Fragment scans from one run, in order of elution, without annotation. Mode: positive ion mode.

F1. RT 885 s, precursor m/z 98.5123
  96.010  100
  95.014  8
  90.947  4
  88.024  4
  87.005  79
  77.999  5

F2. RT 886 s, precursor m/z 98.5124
  97.010  4
  96.010  88
  95.013  5
  90.948  7
  87.004  100
  86.007  6

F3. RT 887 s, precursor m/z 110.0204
  110.020  13
  105.015  8
  99.013  20
  98.014  9
  97.010  7
  96.009  83
  95.013  6
  87.004  100
  86.006  6
  77.999  7

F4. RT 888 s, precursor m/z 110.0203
  110.020  16
  105.014  7
  99.014  23
  98.015  5
  97.009  4
  96.009  77
  95.012  4
  88.005  3
  87.004  100
  77.999  5

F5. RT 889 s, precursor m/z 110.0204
  110.020  13
  108.019  6
  106.016  3
  105.015  9
  99.013  23
  98.013  5
  97.009  3
  96.010  91
  95.011  5
  88.007  3
  87.004  100
  86.007  7
  77.999  9

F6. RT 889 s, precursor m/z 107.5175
  97.008  10
  96.010  16
  95.029  14
  95.011  63
  94.976  16
  93.021  10
  90.948  25
  89.920  14
  89.002  8
  86.007  100
  81.997  13

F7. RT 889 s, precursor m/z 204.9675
  204.968  25
  194.943  18
  192.040  100
  189.957  25
  183.032  18
  182.982  15
  181.033  22
  178.959  15
  172.028  39
  169.025  17
  163.939  31
  160.180  26
  160.019  31
  149.973  15
  133.927  16
  121.965  14
  114.983  23
  97.009  15

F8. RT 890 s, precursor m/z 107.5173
  104.040  49
  98.017  45
  96.011  34
  95.014  100
  88.951  24
  87.005  31
  86.008  69

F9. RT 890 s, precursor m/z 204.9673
  198.941  24
  193.042  40
  192.043  100
  192.021  26
  190.034  32
  186.962  47
  185.061  28
  181.951  50
  180.954  30
  179.046  23
  178.083  28
  177.974  31
  170.037  45
  169.027  37
  163.939  39
  151.122  31
  128.948  29
  128.061  36

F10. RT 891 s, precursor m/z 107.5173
  105.013  16
  104.036  29
  97.006  26
  96.008  15
  95.010  98
  93.020  35
  86.007  100
  80.993  34

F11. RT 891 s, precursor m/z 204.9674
  199.077  27
  198.938  26
  192.041  81
  186.954  100
  185.062  45
  178.070  27
  172.030  87
  162.980  26
  160.019  28
  155.085  24
  145.071  29
  141.959  45
  139.986  30
  135.998  36
  129.939  24
  128.956  27
  126.007  24
  108.958  24

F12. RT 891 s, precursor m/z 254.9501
  250.945  33
  246.012  13
  239.922  23
  239.819  13
  236.943  28
  234.953  13
  231.931  24
  227.920  17
  223.927  12
  213.924  100
  203.940  21
  201.925  15
  185.928  18
  169.930  16
  146.961  12
  145.977  14
  117.960  29
  90.943  12

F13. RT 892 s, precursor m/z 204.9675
  204.969  78
  199.000  34
  197.943  24
  197.096  34
  192.179  25
  192.040  100
  186.958  60
  183.036  30
  182.991  35
  181.954  50
  176.973  37
  174.120  28
  172.028  65
  168.931  25
  160.019  32
  145.927  22
  114.973  31
  79.047  28

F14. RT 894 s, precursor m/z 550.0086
  543.953  7
  539.513  15
  539.013  9
  538.497  15
  536.995  7
  527.993  15
  527.493  46
  526.992  100
  526.945  10
  511.773  6
  497.226  8
  480.751  6
  321.932  9
  175.992  12
  151.983  10
  133.969  34
  131.978  7
  115.959  30

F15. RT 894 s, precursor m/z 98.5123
  97.011  4
  96.010  87
  95.012  4
  90.946  5
  88.006  3
  87.004  100
  86.005  3
  77.997  7

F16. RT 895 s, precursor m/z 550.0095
  539.522  6
  538.505  23
  537.499  5
  536.997  4
  528.988  4
  528.499  4
  527.996  14
  527.495  29
  526.993  100
  525.996  11
  470.989  4
  453.953  4
  444.738  5
  321.931  7
  133.971  33
  115.960  23
  95.010  5
  90.947  4

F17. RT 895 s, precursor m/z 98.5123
  97.011  6
  96.009  74
  95.011  11
  90.949  3
  87.005  100
  77.999  7

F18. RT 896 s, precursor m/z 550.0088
  539.997  6
  539.008  7
  538.498  23
  537.505  5
  527.994  5
  527.495  25
  526.995  100
  526.758  4
  526.549  4
  525.989  8
  518.990  5
  509.264  4
  470.989  8
  467.271  4
  151.982  8
  133.971  16
  115.959  13
  113.964  6

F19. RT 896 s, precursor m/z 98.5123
  96.010  100
  95.011  4
  90.947  3
  87.004  91
  77.998  4

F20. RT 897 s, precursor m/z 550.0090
  538.997  8
  538.503  16
  538.005  6
  537.010  4
  527.992  8
  527.490  27
  527.434  6
  526.995  100
  525.992  7
  483.770  4
  470.996  6
  247.936  5
  151.982  4
  133.970  19
  131.980  4
  116.961  4
  115.959  15
  95.013  6

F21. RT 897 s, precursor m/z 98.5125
  97.010  5
  96.011  59
  95.013  8
  90.948  25
  88.026  5
  87.004  100
  86.007  5

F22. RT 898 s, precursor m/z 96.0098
  96.010  53
  87.004  100
  86.007  4
  77.997  4

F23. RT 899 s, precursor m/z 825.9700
  825.964  100
  822.015  12
  768.563  10
  757.587  14
  735.505  11
  693.947  18
  664.993  11
  581.925  16
  470.912  10
  357.919  13
  342.927  9
  339.892  10
  321.931  25
  319.899  12
  315.909  12
  263.898  23
  249.899  10
  114.992  13

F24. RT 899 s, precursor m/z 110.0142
  106.015  3
  105.017  5
  99.949  16
  97.011  7
  96.010  68
  95.013  4
  90.947  13
  88.006  7
  87.005  100
  86.007  5
  77.999  3

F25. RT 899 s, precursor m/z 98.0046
  96.010  40
  95.012  13
  90.946  15
  87.005  100
  86.008  23
  78.000  11

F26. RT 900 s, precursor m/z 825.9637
  825.963  100
  776.309  7
  769.670  9
  764.565  7
  726.085  10
  706.884  6
  693.979  7
  693.943  10
  690.424  7
  469.923  15
  449.912  11
  355.914  8
  352.129  7
  337.893  8
  319.934  8
  265.905  11
  263.903  8
  254.989  8

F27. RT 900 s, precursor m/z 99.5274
  97.010  4
  96.010  58
  95.014  6
  90.949  16
  88.954  3
  88.025  9
  88.006  11
  87.004  100
  86.004  5
  79.019  5
  77.999  5

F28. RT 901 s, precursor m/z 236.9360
  236.933  8
  231.939  41
  221.947  7
  215.915  8
  213.925  100
  211.926  12
  207.858  8
  204.944  22
  203.942  19
  201.923  22
  186.934  8
  183.911  7
  178.922  18
  174.965  7
  169.934  32
  168.925  28
  165.906  9
  160.902  8

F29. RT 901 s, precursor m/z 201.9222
  200.001  13
  188.935  12
  177.968  14
  176.974  95
  159.968  28
  158.961  100
  156.954  11
  153.954  46
  146.966  30
  135.948  43
  130.969  11
  128.951  24
  125.962  15
  125.001  12
  114.972  90
  107.947  12
  90.948  50
  89.940  16

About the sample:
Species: Citrus sinensis
Mass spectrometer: maXis 4G
Preparation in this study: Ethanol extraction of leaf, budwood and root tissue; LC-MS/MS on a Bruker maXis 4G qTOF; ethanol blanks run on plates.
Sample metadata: extract: ethanol; material: Leaf; strain: Hamlin scion; setting: orchard grove; genotype: rootstock Swingle; disease rating: 3
Title: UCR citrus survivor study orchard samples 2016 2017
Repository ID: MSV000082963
